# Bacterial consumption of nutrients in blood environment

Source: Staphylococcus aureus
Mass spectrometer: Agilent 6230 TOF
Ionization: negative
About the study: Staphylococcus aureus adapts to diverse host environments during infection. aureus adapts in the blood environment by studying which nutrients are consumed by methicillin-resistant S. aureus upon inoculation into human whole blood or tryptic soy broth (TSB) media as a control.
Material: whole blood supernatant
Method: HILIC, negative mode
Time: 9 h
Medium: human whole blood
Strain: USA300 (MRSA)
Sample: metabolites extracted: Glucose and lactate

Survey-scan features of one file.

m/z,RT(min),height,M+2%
144.924,13.29,2.2e4,-
220.958,13.29,9.8e3,-
287.949,13.29,8.1e3,-
262.929,13.29,7.4e3,-
1021.571,13.31,1.2e4,-
255.953,13.31,6.6e3,-
268.943,13.31,6.0e3,-
1023.578,13.31,5.8e3,-
452.868,13.31,5.8e3,-
262.923,13.33,8.2e3,-
224.946,13.33,8.2e3,-
408.895,13.34,7.7e3,-
211.968,13.36,1.2e4,-
368.898,13.36,7.7e3,-
178.844,13.38,6.6e3,-
466.875,13.38,6.1e3,-
300.920,13.41,1.5e4,-
217.018,13.43,5.9e3,-
1037.994,13.44,9.8e3,-
416.899,13.44,7.2e3,-
566.825,13.44,5.8e3,-
283.005,13.46,1.7e4,-
281.006,13.48,8.8e3,-
656.878,13.49,9.7e3,-
358.914,13.49,6.0e3,-
446.887,13.49,5.8e3,-
131.957,13.49,5.8e3,-
220.958,13.53,1.1e4,-
198.965,13.54,8.9e3,-
476.857,13.54,6.6e3,-
203.963,13.54,5.9e3,-
398.894,13.56,6.9e3,-
205.958,13.56,6.1e3,-
90.131,13.58,1.6e4,-
306.928,13.59,1.0e4,-
196.949,13.59,1.0e4,-
374.912,13.59,6.8e3,-
135.970,13.61,9.1e3,-
294.932,13.63,6.3e3,-
266.980,13.63,6.0e3,-
